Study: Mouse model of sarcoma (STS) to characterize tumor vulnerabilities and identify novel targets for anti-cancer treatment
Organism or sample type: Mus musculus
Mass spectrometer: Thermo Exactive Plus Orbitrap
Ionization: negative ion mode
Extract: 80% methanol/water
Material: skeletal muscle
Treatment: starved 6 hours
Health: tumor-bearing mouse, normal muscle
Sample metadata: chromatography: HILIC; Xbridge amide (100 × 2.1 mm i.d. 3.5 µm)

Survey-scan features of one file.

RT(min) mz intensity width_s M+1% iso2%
7.39 224.008 1.6e4 7 - -
7.41 296.135 2.7e5 6 11 -
7.41 272.045 2.5e5 7 9 -
7.41 196.059 2.2e5 7 - -
7.41 128.072 1.7e5 6 - -
7.41 158.119 1.1e5 6 - -
7.41 442.193 1.0e5 6 - -
7.41 818.595 9.5e4 18 51 -
7.41 360.131 8.2e4 7 19 -
7.41 262.130 7.8e4 5 - -
7.41 202.109 6.4e4 6 - -
7.41 507.186 4.5e4 5 - -
7.41 218.140 4.4e4 5 - -
7.41 334.081 4.4e4 7 - -
7.41 304.228 2.8e4 16 - -
7.41 258.146 2.5e4 6 - -
7.41 230.035 2.3e4 6 - -
7.41 221.060 2.3e4 5 - -
7.41 281.249 2.3e4 12 - -
7.41 147.066 2.1e4 11 - -
7.41 198.044 1.9e4 5 - -
7.41 185.155 1.6e4 13 - -
7.43 195.045 3.0e5 6 6 -
7.43 306.087 2.1e5 7 12 -
7.43 180.034 7.6e4 8 - -
7.43 302.055 5.0e4 7 - -
7.43 126.056 3.7e4 10 - -
7.43 357.110 2.8e4 6 - -
7.43 157.036 2.7e4 13 - -
7.43 165.019 2.1e4 15 - -
7.43 105.019 2.0e4 7 - -
7.43 327.182 1.9e4 7 - -
7.43 179.064 1.8e4 9 - -
7.43 258.171 1.7e4 10 - -
7.43 101.061 1.6e4 12 - -
7.45 173.093 1.6e5 7 - -
7.45 242.052 1.2e5 8 - -
7.45 369.121 1.0e5 7 11 -
7.45 295.067 8.1e4 6 - -
7.45 163.061 7.5e4 7 - -
7.45 269.088 7.0e4 10 - -
7.45 114.936 6.4e4 10 - -
7.45 219.045 6.2e4 7 - -
7.45 240.099 5.1e4 5 - -
7.45 168.067 4.6e4 6 - -
7.45 299.006 4.3e4 12 - -
7.45 196.002 4.2e4 11 - -
7.45 353.157 4.0e4 5 - -
7.45 253.057 3.7e4 7 - -
7.45 368.125 3.0e4 7 - -
7.45 360.098 2.9e4 7 - -
7.45 234.976 2.6e4 13 - -
7.45 187.061 2.4e4 9 - -
7.45 293.115 2.4e4 8 - -
7.45 173.003 2.3e4 8 - -
7.45 218.067 2.0e4 6 - -
7.45 189.077 2.0e4 7 - -
7.45 172.142 2.0e4 16 - -
7.45 374.992 1.5e4 11 - -
7.45 264.072 1.3e4 6 - -
7.45 288.157 1.2e4 5 - -
7.45 212.068 1.2e4 7 - -
7.47 252.066 2.9e5 6 - -
7.47 359.120 2.6e5 7 - -
7.47 321.068 1.5e5 7 18 16
7.47 366.109 1.5e5 7 - -
7.47 261.047 1.2e5 9 12 11
7.47 155.010 6.3e4 14 - -
7.47 126.905 5.1e4 12 - -
7.47 166.018 4.8e4 9 - -
7.47 115.040 4.3e4 13 - -
7.47 340.068 3.9e4 6 - -
7.47 547.168 3.8e4 5 - -
7.47 283.029 3.3e4 12 - -
7.47 231.036 3.1e4 9 - -
7.47 127.001 2.6e4 16 - -
7.47 255.072 2.5e4 6 - -
7.47 129.056 2.5e4 16 - -
7.47 171.066 2.5e4 12 - -
7.47 277.025 2.1e4 8 - -
7.47 159.066 1.9e4 9 - -
7.47 299.099 1.9e4 6 - -
7.47 265.058 1.8e4 12 - -
7.47 175.061 1.8e4 6 - -
7.47 793.582 1.5e4 10 - -
7.47 284.162 1.4e4 6 - -
7.47 302.046 1.3e4 5 - -
7.47 293.176 1.1e4 7 - -
7.49 187.109 2.2e5 10 11 -
7.49 149.045 1.8e5 10 7 -
7.49 202.987 1.3e5 15 - -
7.49 220.996 1.1e5 16 - -
7.49 229.003 1.1e5 7 - -
7.49 125.024 9.5e4 10 - -
7.49 244.130 9.5e4 9 - -
7.49 219.099 9.0e4 9 - -
7.49 156.991 8.9e4 16 - -
7.49 116.928 7.5e4 9 - -
7.49 205.065 7.3e4 6 - -
7.49 225.062 6.9e4 10 - -
7.49 364.092 6.6e4 11 - -
7.49 187.010 6.6e4 16 - -
7.49 356.059 5.3e4 9 - -
7.49 153.017 4.8e4 7 - -
7.49 202.072 3.6e4 5 - -
7.49 243.135 3.5e4 12 - -
7.49 112.017 3.4e4 9 - -
7.49 293.045 3.4e4 7 - -
7.49 129.092 3.3e4 16 - -
7.49 541.156 3.0e4 5 - -
7.49 278.082 2.9e4 5 - -
7.49 377.100 2.7e4 8 - -
7.49 227.104 2.6e4 7 - -
7.49 393.188 2.3e4 6 - -
7.49 153.067 2.2e4 7 - -
7.49 173.046 2.1e4 7 - -
7.49 247.014 2.1e4 5 - -
7.49 204.051 2.1e4 7 - -
7.49 337.046 2.0e4 5 - -
7.49 157.087 1.9e4 16 - -
7.49 298.024 1.7e4 11 - -
7.49 226.120 1.7e4 9 - -
7.49 261.059 1.7e4 6 - -
7.49 157.051 1.6e4 10 - -
7.49 132.041 1.6e4 7 - -
7.49 150.002 1.4e4 11 - -
7.49 195.015 1.3e4 6 - -
7.49 151.026 1.3e4 7 - -
7.49 283.104 1.2e4 6 - -
7.49 253.217 9.7e3 8 - -
7.51 188.056 2.8e5 5 - -
7.51 203.104 2.7e5 6 9 -
7.51 291.049 1.5e5 9 - -
7.51 103.040 1.1e5 7 - -
7.51 403.556 5.9e4 5 - -
7.51 337.078 5.6e4 7 - -
7.51 150.042 5.3e4 11 - -
7.51 236.078 5.2e4 7 - -
7.51 300.076 4.4e4 5 - -
7.51 145.014 4.1e4 17 - -
7.51 538.215 4.1e4 5 - -
7.51 232.975 3.8e4 13 - -
7.51 287.064 3.6e4 11 - -
7.51 267.146 3.6e4 10 - -
7.51 116.934 3.4e4 16 - -
7.51 189.088 3.3e4 10 - -
7.51 299.162 2.9e4 6 - -
7.51 123.902 2.9e4 13 - -
7.51 267.110 2.8e4 9 - -
7.51 144.067 2.8e4 7 - -
7.51 317.126 2.8e4 5 - -
7.51 425.111 2.3e4 10 - -
7.51 170.046 2.3e4 5 - -
7.51 416.143 2.2e4 5 - -
7.51 215.104 1.8e4 10 - -
7.51 277.033 1.8e4 5 - -
7.51 162.956 1.7e4 6 - -
7.51 167.021 1.6e4 11 - -
7.51 201.035 1.6e4 10 - -
7.51 125.001 1.5e4 9 - -
7.51 213.026 1.5e4 7 - -
7.51 155.046 1.5e4 11 - -
7.51 125.900 1.5e4 5 - -
7.51 130.993 1.4e4 6 - -
7.51 160.062 1.3e4 5 - -
7.51 220.179 1.3e4 9 - -
7.51 172.098 1.2e4 11 - -
7.51 201.038 1.2e4 7 - -
7.51 279.233 1.2e4 13 - -
7.51 272.150 1.2e4 7 - -
7.51 118.023 9.2e3 7 - -
7.53 129.019 2.5e5 6 - -
7.53 110.985 1.8e5 13 - -
7.53 231.062 1.7e5 5 - -
7.53 391.572 1.6e5 5 29 -
7.53 114.020 1.5e5 5 - -
7.53 429.076 1.3e5 10 - -
7.53 331.556 1.1e5 6 - -
7.53 382.551 1.0e5 5 51 -
7.53 156.030 1.0e5 5 - -
7.53 784.154 8.8e4 5 - -
7.53 286.051 8.0e4 5 - -
7.53 257.078 7.0e4 5 - -
7.53 112.040 6.2e4 7 - -
7.53 120.012 6.2e4 7 - -
7.53 236.992 5.9e4 16 - -
7.53 282.120 5.4e4 5 - -
7.53 256.236 4.6e4 20 - -
7.53 279.099 3.8e4 6 - -
7.53 277.087 3.5e4 6 - -
7.53 368.077 3.0e4 5 - -
7.53 572.081 2.6e4 5 - -
7.53 321.050 2.3e4 6 - -
7.53 246.017 2.0e4 9 - -
7.53 244.067 1.9e4 6 - -
7.53 160.977 1.8e4 7 - -
7.53 142.051 1.6e4 9 - -
7.53 227.005 1.6e4 11 - -
7.53 155.002 1.4e4 13 - -
7.53 158.046 1.3e4 7 - -
